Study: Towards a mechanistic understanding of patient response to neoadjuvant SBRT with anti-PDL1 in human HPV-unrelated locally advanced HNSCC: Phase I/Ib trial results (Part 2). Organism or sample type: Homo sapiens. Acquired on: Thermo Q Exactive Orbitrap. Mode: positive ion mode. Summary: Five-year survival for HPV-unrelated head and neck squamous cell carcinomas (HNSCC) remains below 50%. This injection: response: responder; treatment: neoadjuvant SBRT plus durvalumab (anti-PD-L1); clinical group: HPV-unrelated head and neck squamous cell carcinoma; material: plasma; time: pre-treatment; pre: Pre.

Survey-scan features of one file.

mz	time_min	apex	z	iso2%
101.011	4.39	5.2e4	-	-
91.028	4.39	2.7e4	-	-
232.154	4.41	3.0e4	-	-
204.025	4.41	2.7e4	-	-
112.956	4.41	2.3e4	-	-
102.508	4.41	3.2e4	-	-
229.011	4.42	3.7e4	-	-
123.080	4.42	3.3e4	-	-
97.040	4.42	3.3e4	-	-
136.925	4.42	3.2e4	-	-
212.003	4.42	2.9e4	-	-
142.086	4.42	2.7e4	-	-
194.117	4.44	2.6e4	-	-
202.996	4.44	2.3e4	-	-
83.085	4.44	2.6e4	-	-
240.987	4.45	2.5e4	-	-
227.200	4.45	2.3e4	-	-
72.044	4.46	2.6e4	-	-
187.959	4.46	2.5e4	-	-
198.978	4.46	2.8e4	-	-
129.053	4.47	2.2e4	-	-
110.522	4.47	2.5e5	-	-
148.933	4.47	4.1e4	-	-
252.943	4.47	3.4e4	-	-
135.102	4.47	3.3e4	-	-
193.999	4.47	3.1e4	-	-
332.917	4.47	3.1e4	-	-
204.989	4.47	3.1e4	-	-
190.050	4.47	3.1e4	-	-
138.055	4.47	2.6e4	-	-
101.011	4.48	4.9e4	-	-
195.138	4.48	3.1e4	-	-
221.994	4.49	2.9e4	-	-
337.014	4.49	2.8e4	-	-
344.014	4.50	3.3e4	-	-
129.979	4.52	3.2e4	-	-
152.071	4.52	2.8e4	-	-
129.102	4.52	2.6e4	-	-
269.902	4.52	2.6e4	-	-
202.974	4.53	2.4e4	-	-
240.987	4.53	2.4e4	-	-
127.087	4.54	2.5e4	-	-
332.917	4.55	2.3e4	-	-
171.138	4.56	3.2e4	-	-
191.993	4.56	2.7e4	-	-
320.887	4.57	3.3e4	-	-
110.009	4.57	3.0e4	-	-
212.003	4.57	2.7e4	-	-
351.012	4.57	2.6e4	-	-
172.985	4.57	2.5e4	-	-
241.216	4.57	2.4e4	-	-
187.931	4.57	2.3e4	-	-
173.956	4.57	2.2e4	-	-
118.028	4.58	3.5e4	-	-
195.088	4.58	3.3e4	-	-
118.527	4.58	2.7e4	-	-
204.989	4.58	2.7e4	-	-
166.980	4.58	2.7e4	-	-
127.087	4.58	3.0e4	-	-
101.096	4.58	2.3e4	-	-
223.096	4.58	2.2e4	-	-
116.082	4.58	2.2e4	-	-
110.522	4.59	1.3e5	-	-
217.959	4.59	2.8e4	-	-
125.060	4.60	2.6e4	-	-
175.024	4.60	2.3e4	-	-
153.033	4.60	2.0e4	-	-
115.039	4.61	3.1e4	-	-
159.945	4.61	2.3e4	-	-
69.994	4.61	2.3e4	-	-
112.076	4.61	2.3e4	-	-
124.039	4.62	3.0e4	-	-
195.138	4.62	3.0e4	-	-
163.940	4.62	2.9e4	-	-
99.092	4.62	2.1e4	-	-
124.097	4.62	2.9e4	-	-
105.520	4.63	2.6e4	-	-
229.011	4.63	2.3e4	-	-
200.991	4.64	3.1e4	-	-
153.938	4.65	2.8e4	-	-
129.091	4.65	2.7e4	-	-
129.018	4.65	2.6e4	-	-
212.003	4.65	2.5e4	-	-
152.071	4.65	2.4e4	-	-
99.014	4.65	9.9e4	-	-
129.054	4.65	2.4e4	-	-
213.185	4.65	2.4e4	-	-
118.943	4.65	2.3e4	-	-
120.965	4.65	2.2e4	-	-
97.065	4.66	2.5e4	-	-
153.033	4.66	2.0e4	-	-
209.154	4.67	2.2e4	-	-
99.014	4.69	1.1e5	-	-
101.011	4.69	4.3e4	-	-
132.035	4.70	3.6e4	-	-
129.054	4.70	2.4e4	-	-
75.935	4.70	2.4e4	-	-
197.154	4.71	2.0e4	-	-
99.014	4.72	1.1e5	-	-
88.004	4.72	2.4e4	-	-
117.934	4.72	2.2e4	-	-
344.014	4.72	2.1e4	-	-
323.885	4.73	2.6e4	-	-
111.044	4.73	2.5e4	-	-
121.971	4.74	2.4e4	-	-
163.970	4.74	2.2e4	-	-
159.084	4.74	2.3e4	-	-
173.984	4.74	2.1e4	-	-
224.039	4.74	2.0e4	-	-
139.087	4.75	2.3e4	-	-
110.009	4.75	2.1e4	-	-
124.097	4.75	2.1e4	-	-
91.050	4.76	3.2e4	-	-
70.492	4.76	2.4e4	-	-
110.060	4.76	2.1e4	-	-
157.994	4.77	3.2e4	-	-
289.889	4.77	2.7e4	-	-
155.933	4.77	2.5e4	-	-
135.117	4.77	2.5e4	-	-
325.220	4.77	2.5e4	-	-
129.054	4.77	2.3e4	-	-
103.956	4.77	1.9e4	-	-
165.091	4.78	2.3e4	-	-
243.986	4.78	2.0e4	-	-
326.937	4.79	2.6e4	-	-
153.938	4.79	2.4e4	-	-
202.974	4.79	1.9e4	-	-
129.053	4.81	2.6e4	-	-
94.065	4.81	2.3e4	-	-
114.073	4.81	1.9e4	-	-
70.013	4.81	2.8e4	-	-
129.091	4.82	2.4e4	-	-
147.029	4.83	2.5e4	-	-
144.043	4.83	2.2e4	-	-
325.220	4.84	3.4e4	-	-
296.863	4.84	3.2e4	-	-
144.961	4.84	3.0e4	-	-
241.216	4.84	3.0e4	-	-
321.885	4.84	2.7e4	-	-
124.978	4.84	2.4e4	-	-
111.080	4.84	2.3e4	-	-
197.117	4.84	2.3e4	-	-
164.995	4.85	2.2e4	-	-
99.014	4.85	9.4e4	-	-
132.035	4.85	3.3e4	-	-
84.960	4.85	2.1e4	-	-
344.014	4.86	2.4e4	-	-
371.019	4.86	2.3e4	-	-
189.979	4.86	2.1e4	-	-
250.941	4.87	3.2e4	-	-
129.054	4.87	2.6e4	-	-
120.965	4.87	2.4e4	-	-
135.117	4.87	2.4e4	-	-
163.970	4.87	2.4e4	-	-
139.039	4.87	2.2e4	-	-
234.133	4.87	2.2e4	-	-
118.527	4.88	2.7e4	-	-
116.524	4.88	2.1e4	-	-
136.022	4.88	2.1e4	-	-
172.170	4.90	2.2e4	-	-
88.004	4.90	2.0e4	-	-
163.940	4.91	2.4e4	-	-
129.979	4.91	2.3e4	-	-
126.091	4.95	2.3e4	-	-
213.185	4.95	2.2e4	-	-
97.065	4.96	2.8e4	-	-
234.133	4.96	2.5e4	-	-
84.960	4.96	2.2e4	-	-
148.933	4.98	2.4e4	-	-
